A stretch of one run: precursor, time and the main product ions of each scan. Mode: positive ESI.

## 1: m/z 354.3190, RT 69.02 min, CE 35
Abundant | 313.244; 326.399; 331.206
Less abundant | 336.345
Low abundance | 318.219

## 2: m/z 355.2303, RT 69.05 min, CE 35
Abundant | 313.351; 314.082; 326.385; 337.347
Less abundant | 331.132; 331.994
Low abundance | 243.136; 295.337; 311.033; 319.375; 338.206

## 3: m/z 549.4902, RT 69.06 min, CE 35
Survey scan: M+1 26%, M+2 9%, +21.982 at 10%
Abundant | 531.148
Less abundant | 239.163; 268.245; 313.379; 407.196; 500.005; 503.017; 504.201; 519.495; 522.149; 529.243
Low abundance | 179.125; 212.797; 237.220; 239.971; 269.225; 298.273; 361.117; 364.759; 416.203; 431.072; 471.204; 490.234; 505.491; 508.011; 514.493; 516.285; 532.043

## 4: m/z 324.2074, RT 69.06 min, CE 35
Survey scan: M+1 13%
Abundant | 268.162
Less abundant | 269.149; 307.276
Low abundance | 212.189

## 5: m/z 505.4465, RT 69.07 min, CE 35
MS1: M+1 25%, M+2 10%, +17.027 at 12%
Abundant | 255.023; 477.278; 483.293; 487.091
Less abundant | 196.929; 233.135; 242.173; 252.040; 283.187; 304.186; 307.258; 375.412; 383.363; 390.405; 391.389; 429.460; 447.303; 451.735; 456.244; 459.434; 460.400; 461.522; 462.685; 463.331; 475.488; 488.274

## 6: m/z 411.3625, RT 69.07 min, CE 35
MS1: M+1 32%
Abundant | 393.323
Less abundant | 189.066; 325.107; 382.807
Low abundance | 142.001; 143.058; 151.090; 156.956; 163.061; 170.055; 175.132; 191.132; 203.201; 216.969; 235.238; 253.024; 271.327; 284.069; 318.268; 333.279; 335.306; 367.217; 373.100; 375.266; 376.233; 389.195; 394.355; 396.467; 397.384; 406.099

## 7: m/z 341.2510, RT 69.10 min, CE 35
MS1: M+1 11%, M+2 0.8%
Abundant | 323.395
Low abundance | 135.073; 305.320

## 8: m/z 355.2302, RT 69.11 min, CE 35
Abundant | 313.377; 314.055; 326.379; 337.354
Less abundant | 327.364; 331.192; 332.027; 336.699
Low abundance | 239.165; 243.283; 267.179; 319.237

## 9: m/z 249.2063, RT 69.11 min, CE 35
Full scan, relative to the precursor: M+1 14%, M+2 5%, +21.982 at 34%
Abundant | 172.995
Less abundant | 114.921; 116.848; 175.023; 231.092
Low abundance | 100.946; 191.154; 193.080; 207.038; 207.944; 213.054

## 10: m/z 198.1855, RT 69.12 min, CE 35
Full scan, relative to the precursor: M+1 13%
Abundant | 80.976; 82.967; 92.955; 94.909; 96.988; 107.021; 110.908; 121.016
Less abundant | 66.931; 68.956; 71.925; 78.883; 85.947; 99.926; 113.992; 125.126; 128.048; 139.024; 163.010; 180.041
Low abundance | 83.959; 95.924; 102.137; 104.912; 109.053; 120.024; 123.063; 135.052; 142.125; 153.991; 156.973; 170.082; 181.136

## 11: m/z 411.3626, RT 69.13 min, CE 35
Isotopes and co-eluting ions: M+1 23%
Abundant | 393.369
Less abundant | 157.010; 290.745; 365.442; 368.875; 369.773; 388.282; 392.705; 394.152
Low abundance | 129.058; 143.046; 144.984; 161.132; 173.079; 185.119; 189.147; 243.144; 253.230; 255.198; 261.847; 267.295; 272.295; 273.113; 285.230; 287.183; 292.146; 295.368; 299.370; 303.793; 312.302; 323.066; 327.123; 335.734; 340.413; 375.089; 390.443

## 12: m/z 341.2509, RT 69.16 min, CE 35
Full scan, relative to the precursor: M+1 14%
Abundant | 323.277
Low abundance | 247.247

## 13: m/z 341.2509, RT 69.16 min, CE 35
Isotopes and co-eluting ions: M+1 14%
Abundant | 325.331
Less abundant | 324.673
Low abundance | 307.285; 314.376

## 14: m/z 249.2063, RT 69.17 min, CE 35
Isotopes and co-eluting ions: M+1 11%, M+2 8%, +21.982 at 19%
Abundant | 172.976
Less abundant | 114.881; 231.135
Low abundance | 117.130; 174.937; 208.016; 213.075

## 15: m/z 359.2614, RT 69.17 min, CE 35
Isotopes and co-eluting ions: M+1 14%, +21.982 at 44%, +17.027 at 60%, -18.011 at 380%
Abundant | 341.358
Low abundance | 132.900; 247.225; 262.931; 265.331; 296.338; 313.337; 314.264; 323.355; 336.017; 342.387

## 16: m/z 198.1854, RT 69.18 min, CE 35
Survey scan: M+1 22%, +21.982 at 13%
Abundant | 94.995; 96.894; 114.049; 121.052
Less abundant | 66.885; 68.958; 71.895; 78.922; 80.976; 85.955; 92.892; 99.883; 106.993; 109.066; 110.045; 110.985; 124.034; 128.111; 134.927; 141.975; 156.934; 163.165; 180.010
Low abundance | 71.008; 98.882; 123.060; 124.928; 136.966; 138.132; 139.108; 156.098; 170.151; 181.138

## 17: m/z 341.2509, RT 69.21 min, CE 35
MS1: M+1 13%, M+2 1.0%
Abundant | 323.278
Low abundance | 135.039; 247.224; 305.286

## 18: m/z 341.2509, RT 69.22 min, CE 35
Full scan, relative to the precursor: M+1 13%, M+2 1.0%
Abundant | 325.297
Low abundance | 307.378

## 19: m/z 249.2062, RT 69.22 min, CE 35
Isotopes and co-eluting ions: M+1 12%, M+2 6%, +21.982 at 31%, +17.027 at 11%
Abundant | 172.975
Less abundant | 114.909; 117.004; 231.090
Low abundance | 100.977; 175.215; 193.196; 203.185; 205.022; 208.074; 221.013; 237.763

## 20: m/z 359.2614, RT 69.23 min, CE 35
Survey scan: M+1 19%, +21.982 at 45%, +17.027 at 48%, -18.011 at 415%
Abundant | 341.417
Less abundant | 251.233
Low abundance | 247.257; 265.239; 276.131; 296.298; 314.318; 317.990; 323.205; 331.022; 349.704

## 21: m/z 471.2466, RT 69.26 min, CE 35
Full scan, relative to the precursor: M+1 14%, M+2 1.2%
Abundant | 217.872; 430.263; 447.854
Less abundant | 446.768
Low abundance | 177.041; 219.955; 233.057; 261.953; 300.169; 372.090; 399.329; 415.425; 424.807; 443.388; 450.078; 453.496

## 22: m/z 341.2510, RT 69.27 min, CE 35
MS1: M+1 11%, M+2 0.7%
Abundant | 325.266
Less abundant | 314.374
Low abundance | 307.244

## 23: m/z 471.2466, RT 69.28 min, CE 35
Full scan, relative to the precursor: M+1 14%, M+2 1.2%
Abundant | 218.169; 430.177; 431.230
Less abundant | 168.950; 219.088; 347.059; 423.014; 426.206; 446.150; 448.140; 448.794; 453.753; 454.663
Low abundance | 177.192; 177.998; 210.171; 248.950; 252.144; 270.119; 301.047; 357.325; 370.284; 379.036; 384.090; 391.913; 408.362; 413.469; 427.171; 429.261; 433.460; 435.417; 437.420; 443.779; 450.401; 455.271; 457.288

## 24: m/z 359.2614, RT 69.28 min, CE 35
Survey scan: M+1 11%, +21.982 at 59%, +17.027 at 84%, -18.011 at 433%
Abundant | 340.655
Less abundant | 313.318; 323.342
Low abundance | 169.087; 205.066; 215.209; 276.109; 312.370; 314.837; 318.131; 338.856

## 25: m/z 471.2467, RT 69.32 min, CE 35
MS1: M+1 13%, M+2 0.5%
Abundant | 217.945; 430.127
Less abundant | 447.902
Low abundance | 176.888; 233.994; 416.324; 451.465; 455.965; 462.171

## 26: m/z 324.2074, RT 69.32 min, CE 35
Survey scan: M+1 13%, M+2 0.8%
Abundant | 268.232
Low abundance | 212.060

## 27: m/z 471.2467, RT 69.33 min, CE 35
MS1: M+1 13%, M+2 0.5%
Abundant | 431.069
Less abundant | 218.026; 218.929; 249.171; 425.948; 430.105; 453.700; 454.511; 455.142
Low abundance | 177.205; 214.883; 233.862; 322.675; 324.263; 347.138; 353.252; 357.259; 376.402; 385.222; 398.064; 404.295; 416.354; 422.394; 424.976; 437.257; 439.465; 447.875; 448.843; 456.209

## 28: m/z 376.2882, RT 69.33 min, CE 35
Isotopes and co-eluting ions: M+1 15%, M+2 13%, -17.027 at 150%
Abundant | 341.299; 358.349
Less abundant | 208.255; 249.248; 313.264; 321.066; 327.317; 331.103; 332.242; 335.050; 340.658; 359.342
Low abundance | 122.940; 141.117; 192.988; 208.913; 226.161; 233.286; 235.074; 265.284; 267.301; 269.309; 272.265; 290.842; 305.033; 317.376; 335.705; 366.951

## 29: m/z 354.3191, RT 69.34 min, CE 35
Abundant | 313.207; 326.403; 331.160
Less abundant | 336.302
Low abundance | 295.348; 341.819

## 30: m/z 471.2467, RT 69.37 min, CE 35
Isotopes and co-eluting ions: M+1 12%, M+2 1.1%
Abundant | 217.940; 430.176
Less abundant | 176.916; 384.333; 447.778; 453.221
Low abundance | 233.840; 316.379; 349.152; 355.141; 425.422

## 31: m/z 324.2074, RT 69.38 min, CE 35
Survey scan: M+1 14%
Abundant | 268.177
Low abundance | 212.099

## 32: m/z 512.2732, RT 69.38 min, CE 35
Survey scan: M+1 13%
Abundant | 466.262; 495.488
Less abundant | 181.059; 281.689; 290.230; 312.244; 391.294; 413.272; 437.672; 441.530; 470.750; 475.946; 480.928; 485.385; 486.556; 504.540
Low abundance | 288.087

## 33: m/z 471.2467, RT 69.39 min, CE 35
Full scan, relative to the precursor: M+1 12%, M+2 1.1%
Abundant | 430.128; 431.186
Less abundant | 217.950; 218.890; 219.921; 453.400; 462.167
Low abundance | 195.993; 279.000; 297.150; 351.414; 379.320; 411.743; 416.284; 435.390; 436.092; 443.793; 448.757; 455.471

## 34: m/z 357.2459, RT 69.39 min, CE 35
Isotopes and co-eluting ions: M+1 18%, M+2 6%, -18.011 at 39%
Abundant | 339.374
Less abundant | 315.753
Low abundance | 263.305; 297.234; 311.185

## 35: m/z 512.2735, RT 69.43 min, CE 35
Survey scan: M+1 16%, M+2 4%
Abundant | 494.361
Less abundant | 339.806; 345.089; 371.110; 392.833; 396.449; 441.661; 452.304; 468.442; 477.323; 484.130; 488.407; 493.502; 495.376

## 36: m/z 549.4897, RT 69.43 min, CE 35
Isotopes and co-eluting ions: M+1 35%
Abundant | 531.102
Less abundant | 311.363; 313.328; 341.934; 359.388; 363.179; 403.424; 461.176; 504.184; 529.221
Low abundance | 451.395; 508.431; 513.117; 528.553; 531.761

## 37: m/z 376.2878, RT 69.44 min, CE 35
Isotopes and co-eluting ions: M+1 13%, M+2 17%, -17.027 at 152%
Abundant | 358.394
Less abundant | 183.125; 271.119; 290.894; 331.129; 334.189; 344.707; 347.028; 359.107
Low abundance | 125.101; 131.963; 176.216; 184.915; 195.171; 223.874; 263.259; 278.042; 279.916; 305.249; 317.149; 334.838

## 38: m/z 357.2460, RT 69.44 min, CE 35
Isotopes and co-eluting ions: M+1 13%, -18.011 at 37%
Abundant | 315.693; 338.716
Less abundant | 227.205; 263.261
Low abundance | 148.902; 161.021; 184.784; 213.071; 217.105; 219.136; 226.107; 268.977; 285.007; 304.323; 347.669

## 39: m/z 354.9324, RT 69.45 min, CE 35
Abundant | 313.227; 313.844; 326.343; 331.076; 337.293
Less abundant | 331.820; 336.233
Low abundance | 267.068; 295.158; 333.052

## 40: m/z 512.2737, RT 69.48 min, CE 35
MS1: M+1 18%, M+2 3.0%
Abundant | 261.836; 379.248; 493.539; 495.179; 499.028; 505.809
Less abundant | 207.199; 352.232; 358.057; 365.069; 396.172; 445.544; 471.142; 483.872; 484.753; 494.353

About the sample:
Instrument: LTQ-FT (Thermo Fisher Scientific)
This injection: blank or medium control
Study: LC-MS analysis of parsley
Repository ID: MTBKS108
